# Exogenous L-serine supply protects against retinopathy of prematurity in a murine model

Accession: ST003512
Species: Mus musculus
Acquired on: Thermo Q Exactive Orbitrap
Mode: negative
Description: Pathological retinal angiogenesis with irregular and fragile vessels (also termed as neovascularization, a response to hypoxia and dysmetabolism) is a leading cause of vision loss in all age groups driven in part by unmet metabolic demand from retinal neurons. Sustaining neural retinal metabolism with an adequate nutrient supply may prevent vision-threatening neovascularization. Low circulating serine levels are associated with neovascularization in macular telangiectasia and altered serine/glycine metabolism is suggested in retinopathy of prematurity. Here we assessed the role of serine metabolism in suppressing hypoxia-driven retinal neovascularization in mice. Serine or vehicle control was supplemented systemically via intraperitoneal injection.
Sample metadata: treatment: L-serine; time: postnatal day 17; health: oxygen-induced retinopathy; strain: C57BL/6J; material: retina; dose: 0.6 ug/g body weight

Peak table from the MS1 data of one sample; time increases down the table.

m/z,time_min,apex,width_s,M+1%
99.9245,19.30,5.4e4,26,-
83.0238,19.32,9.1e4,51,-
131.0349,19.32,5.2e4,10,-
136.0502,19.32,2.9e4,51,-
133.0505,19.32,2.9e4,31,-
90.0085,19.32,2.4e4,6,-
118.0396,19.32,2.3e4,32,-
130.0396,19.32,2.2e4,36,-
150.0658,19.32,2.0e4,49,-
149.0454,19.32,1.8e4,10,-
175.0612,19.32,1.7e4,12,-
95.0238,19.32,1.6e4,40,-
172.9984,19.32,1.5e4,19,-
202.0719,19.32,1.3e4,28,-
107.0237,19.32,1.3e4,29,-
187.0612,19.32,1.2e4,44,-
194.9545,19.34,1.2e4,14,-
172.9155,19.37,2.0e4,21,-
235.9523,19.39,1.9e4,156,-
85.9983,19.41,1.4e4,69,-
94.9955,19.46,2.6e4,10,-
116.9494,19.46,1.5e4,11,-
254.9054,19.46,1.4e4,148,-
176.8937,19.51,2.0e4,30,-
99.9244,19.53,7.2e4,18,-
171.0663,19.53,1.8e4,63,-
159.0661,19.53,1.8e4,15,-
78.9578,19.55,7.0e4,36,-
116.9499,19.57,2.0e4,27,-
176.9278,19.57,1.8e4,150,-
201.1342,19.57,1.7e4,22,-
172.9973,19.57,1.6e4,14,-
194.9533,19.57,1.3e4,14,-
196.9013,19.60,3.6e4,84,-
162.9586,19.60,3.2e4,104,-
192.9100,19.62,8.5e4,52,-
238.8904,19.64,9.8e4,15,-
118.9255,19.64,4.3e4,84,-
94.9627,19.64,3.1e4,12,-
196.9085,19.64,2.3e4,72,-
172.9159,19.64,2.0e4,8,-
114.9328,19.67,8.3e4,49,4
99.9245,19.67,6.5e4,53,-
350.8593,19.67,2.4e4,72,-
143.9141,19.69,2.6e4,92,-
274.8793,19.69,1.6e4,47,-
177.9016,19.69,1.5e4,109,-
116.9036,19.71,1.8e4,18,-
176.8937,19.76,2.1e4,36,-
194.9540,19.76,1.4e4,19,-
218.9749,19.76,1.2e4,151,-
236.9515,19.78,3.7e4,79,-
273.8820,19.78,3.0e4,82,-
175.0611,19.78,1.3e4,12,-
194.9531,19.80,1.2e4,11,-
194.9384,19.85,1.0e5,275,-
273.8899,19.85,3.1e4,109,-
238.8904,19.87,8.8e4,10,-
94.9958,19.87,3.3e4,33,-
196.9032,19.87,2.5e4,70,-
82.9529,19.87,2.1e4,360,-
172.9152,19.94,2.1e4,19,-
192.9100,19.96,6.4e4,49,-
94.9623,19.96,3.4e4,17,-
116.9041,19.96,1.7e4,19,-
238.8904,19.99,7.9e4,12,-
147.0283,19.99,1.7e4,38,-
145.0505,20.08,3.8e4,35,-
171.0662,20.08,1.7e4,25,-
175.0612,20.08,1.4e4,22,-
90.0085,20.08,1.3e4,21,-
304.9266,20.10,1.8e4,139,-
149.0454,20.15,1.3e4,18,-
176.9278,20.19,2.1e4,108,-
168.9473,20.19,1.4e4,113,-
94.9629,20.22,2.4e4,17,-
311.9004,20.22,1.3e4,68,-
172.9276,20.22,1.3e4,152,-
293.8899,20.24,2.1e4,87,-
176.8937,20.24,1.4e4,14,-
90.9701,20.26,9.4e4,306,-
238.8905,20.28,9.2e4,16,-
78.9578,20.28,6.7e4,84,-
172.9156,20.35,2.3e4,23,-
256.9599,20.43,3.0e4,275,-
292.8903,20.45,8.8e4,141,-
210.9124,20.45,2.5e4,133,-
137.0261,20.45,1.8e4,181,-
294.8869,20.45,1.5e4,133,-
305.0467,20.45,1.4e4,17,-
310.9008,20.47,5.9e4,148,-
178.9823,20.47,2.9e4,99,-
233.9229,20.50,4.9e4,198,-
370.8675,20.50,1.4e4,132,-
250.9051,20.52,1.4e4,117,-
94.9958,20.54,3.4e4,10,-
172.9973,20.54,1.8e4,67,-
238.8905,20.59,7.2e4,58,-
398.8229,20.59,1.6e4,11,-
94.9963,20.64,3.0e4,6,-
172.9986,20.64,1.5e4,7,-
134.9717,20.66,4.4e4,168,-
120.0189,20.66,2.8e4,36,-
136.9350,20.80,1.2e4,47,-
188.9642,20.84,2.4e4,262,-
222.9136,20.84,2.4e4,71,-
216.9205,20.84,1.4e4,106,-
156.9535,20.91,2.8e4,179,-
159.0080,20.98,1.3e4,196,-
102.0547,21.07,1.5e4,98,-
322.8849,21.14,1.4e4,54,-
120.0189,21.16,2.7e4,14,-
94.9958,21.19,3.2e4,15,-
172.9978,21.19,1.3e4,47,-
96.9683,21.21,4.9e4,26,-
323.1447,21.23,1.4e4,21,-
94.9962,21.33,3.1e4,15,-
172.9153,21.35,1.8e4,22,-
94.9627,21.37,3.2e4,15,-
90.0085,21.37,1.6e4,18,-
108.0189,21.37,1.5e4,17,-
268.9232,21.39,3.5e4,40,-
166.9559,21.44,1.7e4,62,-
262.9063,21.46,2.0e4,55,-
328.8781,21.49,1.2e4,40,-
126.9036,21.51,1.1e5,467,-
188.9379,21.51,8.4e4,53,-
294.9024,21.51,5.6e4,36,-
122.9661,21.51,5.2e4,53,-
238.8905,21.51,4.9e4,27,-
133.0128,21.51,4.6e4,25,-
156.9428,21.51,4.2e4,39,-
94.9622,21.51,4.1e4,14,-
334.8951,21.51,3.8e4,39,-
120.0188,21.51,3.6e4,55,-
300.9030,21.51,1.6e4,64,-
400.8668,21.51,1.6e4,36,-
234.9311,21.53,3.3e4,197,-
350.8688,21.53,2.3e4,46,-
96.9683,21.56,4.2e4,23,-
310.8764,21.56,3.8e4,51,-
94.9958,21.56,3.1e4,17,-
416.8405,21.56,1.3e4,28,-
244.9045,21.61,6.3e4,35,-
204.9119,21.63,8.8e4,17,-
178.9326,21.63,4.5e4,13,-
326.8503,21.63,3.8e4,10,-
238.8995,21.63,1.3e4,18,-
260.8785,21.65,5.9e4,10,-
131.0349,21.65,3.4e4,36,-
366.8427,21.65,1.9e4,8,-
382.8168,21.65,1.7e4,8,-
210.9124,21.65,1.5e4,11,-
149.0454,21.65,1.2e4,23,-
145.0505,21.67,3.7e4,49,-
122.0345,21.67,3.0e4,49,-
148.0501,21.67,2.7e4,37,-
94.9628,21.67,2.7e4,11,-
92.0241,21.67,2.1e4,20,-
254.8735,21.67,1.2e4,10,-
95.0238,21.67,1.2e4,58,-
270.8475,21.70,1.4e4,20,-
159.0661,21.72,1.3e4,24,-
430.7383,21.77,1.5e4,13,-
512.6842,21.79,1.5e4,9,-
496.7100,21.84,2.1e4,20,-
374.7720,21.86,5.2e4,17,-
172.9156,21.86,1.9e4,29,-
183.9639,21.86,1.6e4,22,-
336.8162,21.88,5.9e4,16,-
130.9738,21.88,3.6e4,14,-
210.8805,21.88,2.2e4,11,-
338.8142,21.88,1.8e4,18,-
376.7702,21.88,1.8e4,14,-
240.8560,21.88,1.8e4,18,-
174.9819,21.88,1.4e4,18,-
162.9461,21.91,5.2e4,55,-
414.7644,21.91,4.9e4,16,-
156.9121,21.91,4.7e4,15,-
294.8244,21.91,3.6e4,18,-
118.0396,21.91,2.0e4,13,-
416.7625,21.91,1.9e4,12,-
175.0611,21.91,1.7e4,49,-
162.9521,21.91,1.4e4,11,-
189.0768,21.91,1.3e4,23,-
458.7543,21.91,1.2e4,24,-
97.9825,21.93,5.4e4,44,-
82.9727,21.93,1.5e4,20,-
480.7363,21.96,5.2e4,14,-
322.8404,21.98,3.0e4,14,-
74.9665,21.98,2.6e4,49,-
482.7340,21.98,2.6e4,29,-
84.0078,21.98,1.7e4,45,-
177.9300,21.98,1.4e4,27,-
221.8893,22.02,7.4e4,31,-
196.9047,22.02,4.8e4,30,-
520.7288,22.02,2.9e4,24,-
184.9341,22.02,1.4e4,27,-
127.8958,22.02,1.3e4,25,-
172.9246,22.02,1.2e4,8,-
